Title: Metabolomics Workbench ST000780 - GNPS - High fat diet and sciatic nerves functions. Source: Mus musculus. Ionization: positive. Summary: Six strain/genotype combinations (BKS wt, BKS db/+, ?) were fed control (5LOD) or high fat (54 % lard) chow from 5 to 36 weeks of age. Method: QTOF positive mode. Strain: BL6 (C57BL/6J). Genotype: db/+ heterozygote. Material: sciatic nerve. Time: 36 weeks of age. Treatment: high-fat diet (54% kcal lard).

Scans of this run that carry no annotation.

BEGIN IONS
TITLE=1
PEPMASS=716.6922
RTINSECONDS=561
59.0634 33
339.3014 2
378.2781 2
575.4922 2
601.5287 2
714.3800 2
716.6928 100
END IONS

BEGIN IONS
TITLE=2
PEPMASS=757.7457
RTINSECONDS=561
83.0871 2
100.1134 35
184.0728 4
337.2434 5
397.2957 2
419.3026 2
484.3799 2
577.5763 2
675.5875 27
697.5759 4
697.5960 4
697.6147 6
739.6261 8
757.7390 100
END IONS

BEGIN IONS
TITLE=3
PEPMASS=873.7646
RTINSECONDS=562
125.0003 8
184.0731 100
184.9626 5
185.0761 37
609.4639 5
870.9086 28
END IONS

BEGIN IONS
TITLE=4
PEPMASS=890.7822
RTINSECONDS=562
261.2197 3
573.4843 22
575.4988 16
577.5156 24
590.4829 3
591.4949 27
593.5043 5
599.5018 15
601.5155 13
603.5309 23
616.5069 3
617.5099 15
837.7327 6
855.7389 78
873.7232 21
890.7735 100
END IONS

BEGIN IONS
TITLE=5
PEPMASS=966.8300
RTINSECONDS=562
264.2694 10
530.5294 8
548.5417 22
948.8149 100
966.8303 47
END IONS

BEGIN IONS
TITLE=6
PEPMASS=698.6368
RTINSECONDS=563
339.2930 5
340.2919 8
341.3051 100
397.3338 6
398.3720 8
399.3723 7
425.3641 5
579.5367 5
607.5676 4
663.6191 54
681.6110 13
698.6326 77
END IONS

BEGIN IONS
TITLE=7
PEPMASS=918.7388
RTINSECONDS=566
339.2894 6
573.4871 6
601.5178 100
603.5333 61
619.5228 19
860.7012 8
865.7596 5
883.7706 100
901.7825 27
END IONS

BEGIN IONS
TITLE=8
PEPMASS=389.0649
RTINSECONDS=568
116.9681 27
195.0364 100
371.0558 17
389.0656 6
END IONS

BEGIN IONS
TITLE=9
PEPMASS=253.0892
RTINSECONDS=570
59.0632 46
116.9683 71
134.9791 8
195.0369 100
253.0923 9
END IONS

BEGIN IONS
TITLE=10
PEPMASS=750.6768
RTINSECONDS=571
139.1130 5
313.2730 24
339.2889 24
423.3442 16
451.3792 33
453.3928 23
463.3801 6
477.3919 32
479.4075 6
491.4068 7
505.4285 4
549.4847 27
563.4949 9
575.5049 27
577.5149 100
595.5292 5
603.5455 5
631.5563 12
631.5819 8
707.4910 11
732.7072 4
END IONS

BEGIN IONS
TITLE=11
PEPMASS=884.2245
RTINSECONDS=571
184.0738 22
711.6223 7
712.6229 5
835.6201 13
836.6186 12
872.7098 100
873.7133 100
END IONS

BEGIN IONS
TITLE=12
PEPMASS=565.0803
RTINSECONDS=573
195.0353 25
310.9961 6
329.0075 11
353.0447 5
371.0539 100
565.0810 9
END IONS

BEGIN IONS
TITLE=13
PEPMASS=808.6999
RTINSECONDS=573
549.4866 24
577.5175 100
790.6548 5
END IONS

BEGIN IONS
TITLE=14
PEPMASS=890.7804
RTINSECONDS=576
184.0737 3
545.4568 4
575.5020 11
577.5198 25
591.4980 38
593.5114 6
603.5340 7
617.5139 49
619.5319 4
872.7104 6
873.7508 26
886.7235 6
890.7753 100
END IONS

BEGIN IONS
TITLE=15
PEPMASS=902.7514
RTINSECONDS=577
184.0726 7
575.4933 3
603.5050 8
603.5359 5
617.5132 4
717.6769 14
844.6731 70
885.7537 6
894.6932 8
895.6990 11
896.6976 5
902.7552 100
END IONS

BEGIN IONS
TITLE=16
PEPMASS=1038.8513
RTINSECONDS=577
264.2682 4
265.2529 5
373.2722 5
391.2848 7
401.2882 7
409.2951 8
427.3051 57
429.3188 6
576.5701 5
577.5150 9
592.5656 5
594.5775 31
595.5286 4
612.5928 61
620.5981 13
638.6029 13
640.6211 7
844.6786 54
1003.8650 52
1020.8696 100
1021.8818 25
END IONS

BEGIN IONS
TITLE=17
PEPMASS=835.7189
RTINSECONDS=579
88.0768 4
575.5012 39
576.5056 100
577.5197 12
578.5220 24
603.5311 23
604.5385 73
652.5983 16
776.5934 26
818.6964 8
END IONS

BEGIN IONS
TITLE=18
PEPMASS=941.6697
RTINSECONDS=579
116.9693 4
195.0359 100
621.5436 4
924.7560 7
941.6790 87
END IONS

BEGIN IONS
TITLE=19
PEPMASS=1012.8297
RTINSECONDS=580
239.2377 1
265.2526 2
285.2423 1
311.2564 1
313.2739 20
339.2889 4
341.3048 1
373.2725 1
391.2861 1
401.2907 3
409.2963 3
427.3062 6
429.3185 1
549.4868 3
551.5033 20
569.5154 2
577.5164 9
594.5800 1
612.5941 3
640.6182 1
818.6630 1
995.8480 1
1012.8397 100
END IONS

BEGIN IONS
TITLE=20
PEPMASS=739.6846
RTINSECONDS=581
59.0626 43
339.2899 38
369.3708 7
410.3341 9
425.4010 73
437.3555 14
438.3603 6
439.3508 6
439.3710 11
440.3784 18
440.3914 12
465.3889 40
466.3949 56
468.4041 8
494.4259 10
496.4507 10
524.4814 23
549.4835 7
550.4874 8
550.5096 6
551.5058 34
552.5043 73
577.5281 9
578.5262 14
606.5493 9
634.5765 10
689.6476 100
737.3457 6
END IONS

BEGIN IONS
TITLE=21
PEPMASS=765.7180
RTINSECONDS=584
59.0627 8
465.3929 19
466.3942 33
467.4065 7
468.4136 12
491.4090 29
492.4117 68
493.4280 7
494.4284 8
520.4452 7
524.4756 7
549.4894 7
550.4903 22
575.5074 6
576.5044 17
577.5177 28
578.5215 100
END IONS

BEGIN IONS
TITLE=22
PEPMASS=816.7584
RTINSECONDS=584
184.0733 6
261.2214 4
263.2368 7
337.2743 7
339.2897 4
517.4247 46
519.4389 100
521.4564 29
543.4405 8
545.4554 56
547.4715 29
571.4719 31
573.4865 51
575.5024 27
599.5018 74
601.5171 61
781.6699 8
799.6793 50
814.0783 5
END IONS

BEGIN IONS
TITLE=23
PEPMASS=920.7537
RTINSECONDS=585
262.2296 2
465.3564 4
467.3719 5
477.3910 3
491.3727 7
493.3883 4
501.3918 3
503.4109 2
573.4870 2
574.4926 2
575.5011 18
577.5150 3
601.5164 12
603.5330 35
605.5471 9
620.5322 2
621.5346 3
735.6296 5
757.6345 4
763.6271 2
764.6373 6
774.6551 2
775.6644 7
777.6796 2
861.6299 1
885.7841 15
903.7974 5
920.7518 100
END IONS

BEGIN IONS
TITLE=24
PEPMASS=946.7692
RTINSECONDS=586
262.2293 2
339.2906 1
465.3941 2
491.3723 13
493.3897 12
501.3914 6
502.3999 1
503.4082 6
505.4261 3
507.3666 2
533.4194 1
599.5010 3
600.5120 2
601.5197 24
603.5324 4
629.5491 1
677.5657 3
746.6309 2
761.6468 8
783.6462 8
789.6449 4
790.6545 9
800.6759 3
801.6795 11
846.6792 2
888.7350 3
911.8016 2
946.7693 100
END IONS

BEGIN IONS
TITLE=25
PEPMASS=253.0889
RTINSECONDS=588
59.0632 43
116.9685 82
134.9790 6
195.0370 100
253.0907 10
END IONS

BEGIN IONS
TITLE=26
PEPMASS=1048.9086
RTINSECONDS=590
264.2690 7
612.6090 7
630.6192 12
1030.8976 100
1048.9049 51
END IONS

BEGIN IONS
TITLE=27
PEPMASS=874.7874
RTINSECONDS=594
100.1131 21
184.0734 95
185.0762 20
186.0769 6
689.6432 100
871.9116 7
END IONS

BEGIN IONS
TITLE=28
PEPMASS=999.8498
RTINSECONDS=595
184.0696 2
195.0368 6
196.0400 3
265.2591 2
285.2390 1
313.2722 14
314.2768 8
339.2801 1
402.2805 1
409.2972 2
427.3062 4
428.3061 3
536.5192 3
537.5172 9
537.5529 2
538.5257 22
553.5168 2
554.5110 2
555.5266 5
556.5338 10
563.5448 4
564.5374 5
581.5432 2
582.5451 3
900.7399 21
939.6770 2
964.8203 2
999.8600 100
END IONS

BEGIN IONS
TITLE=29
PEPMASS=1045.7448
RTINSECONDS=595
116.9683 5
195.0357 100
851.7025 13
1030.9009 5
1045.7358 62
END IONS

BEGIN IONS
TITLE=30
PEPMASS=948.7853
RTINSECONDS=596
339.2908 2
381.3016 1
449.3643 2
463.3786 2
465.3934 4
491.3752 9
493.3888 20
503.4091 10
504.4176 2
505.4249 5
507.3675 5
509.3844 5
533.4193 2
601.5189 15
602.5257 2
603.5346 21
617.5150 3
677.5563 2
679.5760 2
761.6517 4
763.6719 4
772.6370 2
785.6621 5
790.6580 2
792.6700 4
802.6875 2
803.6974 11
948.7837 100
END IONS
